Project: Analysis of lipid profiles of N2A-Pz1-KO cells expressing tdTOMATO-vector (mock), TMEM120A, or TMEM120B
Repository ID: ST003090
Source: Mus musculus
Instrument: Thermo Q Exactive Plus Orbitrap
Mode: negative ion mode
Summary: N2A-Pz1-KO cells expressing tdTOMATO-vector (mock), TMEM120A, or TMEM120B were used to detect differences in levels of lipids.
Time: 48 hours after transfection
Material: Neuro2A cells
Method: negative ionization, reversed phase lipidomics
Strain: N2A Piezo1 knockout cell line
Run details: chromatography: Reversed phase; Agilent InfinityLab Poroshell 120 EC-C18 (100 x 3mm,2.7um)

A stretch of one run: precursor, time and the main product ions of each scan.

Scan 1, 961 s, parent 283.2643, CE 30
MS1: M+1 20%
283.1986:0.7 / 283.2644:100.0

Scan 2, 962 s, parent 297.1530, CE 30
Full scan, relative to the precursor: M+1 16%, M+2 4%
54.9060:1.3 / 97.0299:2.6 / 183.0124:3.7 / 200.9810:1.6 / 297.1530:100.0

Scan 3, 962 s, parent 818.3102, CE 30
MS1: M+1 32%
59.0137:100.0 / 71.9278:12.6 / 71.9321:23.5 / 97.0280:11.3 / 97.0339:9.3 / 108.1129:5.5 / 241.7453:6.4 / 255.2334:20.8 / 281.2498:39.2 / 312.2912:10.1 / 553.2362:5.7 / 625.2903:5.3 / 721.9395:6.7 / 744.5586:9.4

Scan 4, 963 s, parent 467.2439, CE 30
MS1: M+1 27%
55.0133:9.8 / 59.0138:100.0 / 64.9351:7.9 / 97.0270:13.1 / 97.0325:14.1 / 100.1330:8.4 / 108.8772:8.3 / 251.8193:10.5 / 258.9468:9.4 / 407.2844:13.9

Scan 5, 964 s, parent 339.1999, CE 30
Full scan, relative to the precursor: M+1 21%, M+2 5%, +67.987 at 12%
92.9280:1.2 / 97.0305:1.8 / 153.0277:0.8 / 183.0124:3.2 / 339.2000:100.0

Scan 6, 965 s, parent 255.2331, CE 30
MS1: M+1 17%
255.1782:0.6 / 255.2331:100.0

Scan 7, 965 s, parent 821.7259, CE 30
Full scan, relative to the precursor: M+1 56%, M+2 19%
59.0137:100.0 / 61.9883:23.2 / 97.0288:11.4 / 157.8992:5.0 / 279.9781:5.1 / 375.8184:6.4 / 541.5675:6.4

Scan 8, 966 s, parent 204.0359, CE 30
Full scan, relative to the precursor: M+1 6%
59.0138:2.4 / 61.9883:4.7 / 97.0289:2.1 / 111.0177:1.4 / 121.0296:28.4 / 122.0329:100.0 / 161.8944:5.8

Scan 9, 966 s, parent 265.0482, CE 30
96.9602:43.4 / 97.0315:1.2 / 121.0296:100.0 / 265.0506:4.9

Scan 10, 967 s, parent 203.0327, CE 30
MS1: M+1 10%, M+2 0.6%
59.0137:2.6 / 121.0295:100.0

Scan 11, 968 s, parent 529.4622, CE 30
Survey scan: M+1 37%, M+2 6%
67.0805:12.2 / 77.9007:11.1 / 77.9512:10.7 / 81.0177:9.8 / 97.0291:21.7 / 133.8809:10.6 / 153.0764:10.4 / 424.7257:12.5 / 466.6898:14.2 / 529.4617:100.0

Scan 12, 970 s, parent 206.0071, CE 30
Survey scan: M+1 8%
61.9883:100.0 / 72.0537:2.9 / 97.0301:1.3 / 121.0295:2.1 / 206.0069:1.0

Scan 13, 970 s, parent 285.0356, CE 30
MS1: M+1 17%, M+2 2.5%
59.0137:13.3 / 90.9519:1.7 / 97.0268:7.4 / 97.0337:5.7 / 109.9194:2.1 / 121.0296:100.0 / 125.8817:1.8 / 141.0171:5.7 / 182.9801:2.2 / 202.8502:4.5 / 202.8676:3.0 / 203.0328:35.1 / 241.7309:2.3 / 272.8476:1.9

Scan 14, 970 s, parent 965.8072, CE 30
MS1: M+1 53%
97.0319:100.0 / 97.0534:72.0 / 212.8644:76.0 / 221.7774:81.8 / 256.0101:77.4 / 357.7448:92.3

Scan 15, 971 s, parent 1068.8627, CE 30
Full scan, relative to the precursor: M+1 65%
97.0301:6.0 / 157.1275:3.7 / 168.0440:4.6 / 253.2178:5.4 / 281.2486:100.0 / 309.2805:5.5 / 389.9501:3.7 / 396.3862:3.2 / 505.4991:58.9 / 531.5174:4.4 / 994.8185:32.3 / 1019.7810:4.0

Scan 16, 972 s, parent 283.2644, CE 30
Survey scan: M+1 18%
283.1982:0.8 / 283.2643:100.0

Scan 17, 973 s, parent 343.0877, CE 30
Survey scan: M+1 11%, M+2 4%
59.0137:100.0 / 87.0847:1.9 / 97.0285:2.5 / 97.0340:1.8 / 116.9728:2.4 / 116.9960:2.0 / 121.0295:4.9 / 178.9883:7.0 / 199.0092:2.1 / 199.0459:5.1 / 236.9416:2.0 / 241.0199:5.5 / 241.0564:30.5 / 261.0668:4.1 / 283.2654:2.8

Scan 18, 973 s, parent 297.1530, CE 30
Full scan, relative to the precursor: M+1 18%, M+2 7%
58.0055:1.1 / 59.0135:1.2 / 75.8866:1.3 / 97.0302:2.3 / 114.0217:1.1 / 183.0123:4.2 / 222.9478:1.3 / 297.1532:100.0

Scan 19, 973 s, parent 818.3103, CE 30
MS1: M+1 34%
59.0137:100.0 / 64.9257:5.2 / 71.9305:27.2 / 71.9347:14.6 / 93.8712:5.3 / 97.0299:15.0 / 247.2460:6.3 / 255.2323:20.3 / 281.2491:33.1 / 312.2884:7.4 / 464.5177:6.6 / 488.1752:7.7 / 613.8054:6.7 / 614.1995:6.3 / 630.4335:7.7 / 744.5630:10.7

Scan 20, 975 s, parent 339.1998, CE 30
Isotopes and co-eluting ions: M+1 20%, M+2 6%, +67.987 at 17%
86.8948:0.8 / 97.0323:2.2 / 135.8557:0.9 / 183.0119:2.9 / 216.9928:0.7 / 245.9082:0.8 / 255.1634:1.0 / 329.8669:0.9 / 339.1999:100.0

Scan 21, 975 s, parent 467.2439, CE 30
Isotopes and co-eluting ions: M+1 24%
59.0137:100.0 / 81.9843:6.7 / 97.0272:6.7 / 97.0325:8.3 / 104.8545:7.0 / 160.9617:7.2 / 407.2801:9.3

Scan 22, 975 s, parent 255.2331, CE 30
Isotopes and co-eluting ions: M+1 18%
255.1780:0.6 / 255.2331:100.0 / 255.2887:0.6

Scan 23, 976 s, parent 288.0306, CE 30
59.0137:100.0 / 61.9883:9.8 / 68.9033:1.0 / 97.0287:2.2 / 115.9210:1.8 / 116.9288:1.2 / 143.9911:1.4 / 158.9394:7.9 / 158.9755:1.2 / 201.7698:1.0 / 203.9735:9.2 / 206.0077:4.0 / 227.9731:9.8 / 228.0094:1.1 / 228.9827:1.1 / 229.9890:1.9 / 260.9722:1.2 / 269.8961:1.1 / 288.0312:5.0

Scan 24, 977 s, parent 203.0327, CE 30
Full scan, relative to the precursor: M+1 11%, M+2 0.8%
59.0137:2.8 / 121.0296:100.0

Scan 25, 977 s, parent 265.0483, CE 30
96.9602:41.2 / 97.0287:1.0 / 121.0296:100.0 / 265.0499:4.4

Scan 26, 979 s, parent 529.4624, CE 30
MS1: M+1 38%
84.0065:12.5 / 97.0324:14.6 / 143.9352:10.5 / 420.5049:12.3 / 529.4636:100.0

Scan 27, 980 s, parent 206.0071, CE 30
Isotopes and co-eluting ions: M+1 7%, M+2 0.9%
61.9883:100.0 / 121.0298:1.6 / 206.0078:1.1

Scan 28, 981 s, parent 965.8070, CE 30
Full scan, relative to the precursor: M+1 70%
97.0309:100.0 / 253.8757:59.9 / 255.2342:100.0 / 260.2405:64.6 / 409.9758:61.3

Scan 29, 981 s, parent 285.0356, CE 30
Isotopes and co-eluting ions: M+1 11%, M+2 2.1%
59.0137:10.3 / 68.8908:1.6 / 73.0384:3.5 / 73.0422:3.5 / 97.0292:2.6 / 121.0296:100.0 / 141.0168:4.6 / 203.0331:33.7 / 225.1608:1.7

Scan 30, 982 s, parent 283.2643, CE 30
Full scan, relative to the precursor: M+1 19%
71.6237:1.6 / 97.0288:0.6 / 283.2644:100.0

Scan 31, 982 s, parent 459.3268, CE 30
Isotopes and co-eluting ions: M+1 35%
51.0387:4.3 / 97.0264:7.4 / 97.0332:11.6 / 201.9804:6.4 / 287.1372:4.0 / 450.9287:3.7 / 459.3271:100.0

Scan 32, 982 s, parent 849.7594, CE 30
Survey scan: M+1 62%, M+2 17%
59.0138:100.0 / 61.9883:11.6 / 65.8885:4.9 / 97.0330:6.7 / 125.0980:4.5 / 178.1348:5.0 / 199.8634:5.4 / 307.8650:4.9 / 320.1917:4.6 / 322.2680:5.5 / 358.3447:5.2

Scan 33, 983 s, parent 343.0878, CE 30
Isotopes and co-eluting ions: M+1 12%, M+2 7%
59.0137:100.0 / 65.9755:1.7 / 77.9694:1.6 / 83.0677:1.7 / 97.0310:2.4 / 121.0298:3.7 / 143.9675:1.7 / 154.0589:1.7 / 178.9886:5.9 / 199.0087:1.7 / 199.0453:3.7 / 241.0205:8.0 / 241.0560:22.1 / 283.2641:4.8

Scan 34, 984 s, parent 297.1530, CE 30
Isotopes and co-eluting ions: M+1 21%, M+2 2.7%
59.0138:2.1 / 91.0491:1.3 / 97.0276:1.9 / 97.0332:1.3 / 117.0338:1.3 / 175.9774:1.2 / 183.0116:3.5 / 184.0204:1.4 / 297.1529:100.0

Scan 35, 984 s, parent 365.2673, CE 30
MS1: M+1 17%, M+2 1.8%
53.0711:1.6 / 59.0137:12.5 / 97.0317:3.0 / 98.0745:1.7 / 118.9695:2.0 / 182.0118:1.5 / 255.2316:4.0 / 283.2643:100.0 / 314.2183:1.8 / 365.2679:20.0

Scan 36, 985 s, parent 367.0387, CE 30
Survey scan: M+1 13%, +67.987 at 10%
59.0138:15.1 / 97.0292:8.7 / 121.0296:100.0 / 141.0166:13.7 / 166.1370:4.3 / 176.1631:4.7 / 203.0331:47.0 / 238.2777:4.8 / 246.8945:4.7 / 285.2691:4.8 / 315.7608:4.7 / 364.3074:5.4

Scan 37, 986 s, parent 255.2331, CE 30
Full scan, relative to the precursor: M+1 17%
72.0461:0.9 / 255.2331:100.0

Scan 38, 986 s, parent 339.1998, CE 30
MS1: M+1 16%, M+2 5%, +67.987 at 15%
59.0136:0.9 / 97.0313:1.4 / 163.1133:1.3 / 183.0124:2.9 / 304.3109:0.9 / 339.2001:100.0

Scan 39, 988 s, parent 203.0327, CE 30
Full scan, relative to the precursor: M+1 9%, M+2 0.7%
59.0137:2.6 / 121.0296:100.0

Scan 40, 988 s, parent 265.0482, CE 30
96.9602:35.8 / 97.0263:1.9 / 97.0333:2.9 / 121.0296:100.0 / 202.1103:1.2 / 202.1274:1.4 / 265.0501:4.9

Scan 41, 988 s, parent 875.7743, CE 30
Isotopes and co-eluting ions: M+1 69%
97.0304:100.0 / 216.7756:43.0 / 314.7832:43.8 / 321.1176:43.3 / 518.6252:47.7 / 694.8442:51.8

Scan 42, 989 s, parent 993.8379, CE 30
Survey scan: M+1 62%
72.8203:100.0 / 72.8239:48.9 / 97.0286:66.7 / 129.3396:30.7 / 177.4682:34.4 / 274.4421:33.3 / 283.2644:42.9 / 290.5179:31.1 / 614.0104:34.9

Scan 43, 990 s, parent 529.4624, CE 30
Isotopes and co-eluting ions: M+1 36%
62.0834:12.8 / 97.0284:15.1 / 97.0336:12.8 / 132.0919:10.6 / 133.1450:11.2 / 138.9420:12.9 / 166.0517:11.2 / 204.0701:11.7 / 279.0918:13.0 / 506.1555:13.5 / 529.4609:100.0

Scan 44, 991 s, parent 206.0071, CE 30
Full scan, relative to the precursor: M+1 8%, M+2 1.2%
61.9883:100.0 / 121.0297:2.3

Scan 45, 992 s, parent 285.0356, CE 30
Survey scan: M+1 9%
53.9765:1.4 / 59.0138:13.1 / 97.0290:2.2 / 121.0296:100.0 / 141.0173:4.9 / 192.7925:1.4 / 203.0330:32.5

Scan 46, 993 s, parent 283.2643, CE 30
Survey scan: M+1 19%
59.0136:0.6 / 283.2644:100.0

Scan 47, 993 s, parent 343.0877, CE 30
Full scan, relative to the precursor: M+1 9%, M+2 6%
59.0137:100.0 / 97.0297:13.8 / 116.9729:2.9 / 121.0295:6.3 / 178.9885:9.0 / 190.0070:1.9 / 194.8292:1.8 / 199.0090:3.0 / 199.0456:2.7 / 201.9689:3.2 / 241.0192:5.3 / 241.0560:25.8 / 283.2635:5.7 / 292.0878:1.9

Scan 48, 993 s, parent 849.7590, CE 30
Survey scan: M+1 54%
59.0137:100.0 / 61.9883:8.0 / 79.1011:8.4 / 97.0293:11.1 / 195.0201:6.7 / 577.2841:7.5

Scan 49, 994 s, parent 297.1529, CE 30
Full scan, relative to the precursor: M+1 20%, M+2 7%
82.0683:1.2 / 97.0285:1.6 / 183.0122:3.5 / 297.1530:100.0

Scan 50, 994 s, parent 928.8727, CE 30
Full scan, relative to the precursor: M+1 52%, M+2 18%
97.0316:100.0 / 239.2375:70.2 / 698.1860:60.4 / 868.8436:84.9

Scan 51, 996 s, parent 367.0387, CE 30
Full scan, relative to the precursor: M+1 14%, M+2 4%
59.0137:20.8 / 97.0294:9.9 / 121.0296:100.0 / 141.0177:8.8 / 203.0331:47.5 / 215.1889:5.0 / 256.2442:4.6 / 285.2715:6.6
